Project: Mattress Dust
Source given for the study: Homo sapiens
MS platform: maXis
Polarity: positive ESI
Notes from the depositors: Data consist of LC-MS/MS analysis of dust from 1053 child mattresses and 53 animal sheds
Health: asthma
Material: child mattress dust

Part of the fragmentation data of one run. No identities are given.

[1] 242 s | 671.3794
400.199 -- 59
671.381 -- 999

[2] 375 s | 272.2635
102.056 -- 24
104.072 -- 357
105.076 -- 15
272.261 -- 999

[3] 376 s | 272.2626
102.057 -- 11
104.072 -- 210
105.074 -- 15
272.260 -- 999

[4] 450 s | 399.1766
142.938 -- 28
296.295 -- 999
297.297 -- 235
298.300 -- 34
399.178 -- 115

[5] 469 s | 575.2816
455.332 -- 92
575.283 -- 999

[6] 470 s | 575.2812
142.939 -- 29
455.334 -- 140
456.334 -- 60
495.335 -- 49
575.283 -- 999

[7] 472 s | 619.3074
499.357 -- 35
500.365 -- 29
619.307 -- 999

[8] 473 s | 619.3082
133.088 -- 7
265.100 -- 7
499.360 -- 80
500.358 -- 28
539.348 -- 24
619.308 -- 999

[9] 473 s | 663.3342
543.384 -- 49
545.385 -- 13
663.335 -- 999

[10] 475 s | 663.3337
177.110 -- 12
543.385 -- 44
544.391 -- 20
562.391 -- 10
563.404 -- 13
583.378 -- 10
663.334 -- 999

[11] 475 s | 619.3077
133.088 -- 94
177.112 -- 63
213.220 -- 43
499.363 -- 47
500.363 -- 69
617.357 -- 44
619.308 -- 999

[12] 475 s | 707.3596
587.408 -- 34
605.429 -- 22
606.430 -- 23
607.430 -- 40
608.420 -- 17
707.360 -- 999

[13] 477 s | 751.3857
133.087 -- 45
631.415 -- 57
649.450 -- 61
650.451 -- 60
651.450 -- 91
751.388 -- 999

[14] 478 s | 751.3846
650.456 -- 66
651.455 -- 88
751.386 -- 999

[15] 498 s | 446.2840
133.087 -- 72
144.077 -- 66
177.111 -- 75
377.211 -- 61
443.332 -- 296
444.336 -- 163
446.284 -- 999

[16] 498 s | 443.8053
133.088 -- 999
144.076 -- 521
177.113 -- 654
333.196 -- 383
437.238 -- 447
441.319 -- 501

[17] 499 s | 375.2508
249.110 -- 43
283.258 -- 49
284.266 -- 178
375.250 -- 999

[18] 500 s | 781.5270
781.527 -- 999

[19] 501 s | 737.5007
737.499 -- 999

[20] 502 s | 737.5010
737.500 -- 999

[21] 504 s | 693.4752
177.113 -- 5
693.475 -- 999

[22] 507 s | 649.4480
133.087 -- 20
649.446 -- 999

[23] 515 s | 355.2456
353.353 -- 102
355.245 -- 999

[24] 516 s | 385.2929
297.280 -- 151
298.282 -- 41
324.323 -- 10
385.293 -- 999

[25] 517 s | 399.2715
399.274 -- 999

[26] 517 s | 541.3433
133.085 -- 66
144.078 -- 74
166.088 -- 26
177.112 -- 51
333.187 -- 59
375.199 -- 24
538.339 -- 38
538.840 -- 39
539.842 -- 26
541.343 -- 999

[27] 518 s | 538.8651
133.088 -- 664
144.075 -- 509
166.092 -- 469
177.112 -- 964
188.106 -- 519
199.095 -- 264
221.135 -- 474
283.256 -- 288
289.162 -- 252
333.184 -- 674
340.319 -- 999
341.324 -- 276
375.198 -- 483
377.220 -- 431
536.476 -- 756

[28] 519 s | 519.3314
133.085 -- 113
144.080 -- 32
166.088 -- 62
333.182 -- 63
375.185 -- 31
377.216 -- 51
481.255 -- 34
516.333 -- 49
516.829 -- 70
517.368 -- 350
519.329 -- 999

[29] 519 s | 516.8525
133.086 -- 686
144.077 -- 567
166.089 -- 337
175.097 -- 278
177.113 -- 999
218.105 -- 183
289.160 -- 180
333.188 -- 313
375.199 -- 403
377.211 -- 346

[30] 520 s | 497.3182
133.086 -- 82
144.076 -- 71
177.112 -- 71
178.119 -- 30
331.168 -- 28
333.188 -- 27
377.220 -- 43
419.226 -- 26
479.245 -- 25
494.313 -- 48
494.809 -- 59
495.304 -- 35
497.318 -- 999

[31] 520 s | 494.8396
102.072 -- 200
131.071 -- 224
133.088 -- 932
144.076 -- 999
166.090 -- 304
177.113 -- 691
217.101 -- 282
221.138 -- 314
240.110 -- 327
289.160 -- 353
333.190 -- 683
334.196 -- 258
375.198 -- 220
377.216 -- 396
481.256 -- 465
482.268 -- 241

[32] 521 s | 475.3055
133.087 -- 59
144.079 -- 30
177.114 -- 102
277.101 -- 32
282.274 -- 26
289.161 -- 39
331.172 -- 29
333.189 -- 90
377.213 -- 38
399.274 -- 29
419.222 -- 28
421.239 -- 32
472.295 -- 77
472.797 -- 75
473.234 -- 35
473.342 -- 185
475.303 -- 999

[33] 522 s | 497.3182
133.089 -- 56
144.078 -- 58
166.087 -- 69
177.110 -- 88
289.162 -- 89
421.240 -- 55
494.313 -- 55
497.318 -- 999

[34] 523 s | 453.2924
133.088 -- 43
177.114 -- 53
333.186 -- 43
369.295 -- 83
370.304 -- 98
371.303 -- 54
377.219 -- 47
437.233 -- 55
450.785 -- 104
451.276 -- 41
453.292 -- 999

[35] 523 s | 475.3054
133.087 -- 49
144.082 -- 89
177.112 -- 68
289.165 -- 49
333.186 -- 65
450.798 -- 51
472.235 -- 88
472.800 -- 72
473.238 -- 78
473.343 -- 243
475.304 -- 999

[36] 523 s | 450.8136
133.086 -- 76
144.075 -- 50
177.114 -- 62
221.138 -- 35
233.070 -- 52
249.117 -- 39
251.085 -- 49
333.189 -- 97
369.296 -- 999
370.299 -- 306
377.222 -- 44
413.291 -- 41
428.270 -- 54
437.234 -- 48

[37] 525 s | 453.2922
177.113 -- 104
233.066 -- 90
333.188 -- 152
370.295 -- 101
450.783 -- 161
453.291 -- 999

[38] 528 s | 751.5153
751.516 -- 999

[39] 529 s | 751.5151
751.515 -- 999

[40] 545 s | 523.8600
124.081 -- 202
133.087 -- 999
144.076 -- 676
166.088 -- 348
177.113 -- 826
188.105 -- 192
221.134 -- 178
289.167 -- 215
327.202 -- 175
333.188 -- 394
377.212 -- 232
378.223 -- 299
421.241 -- 237
457.372 -- 195
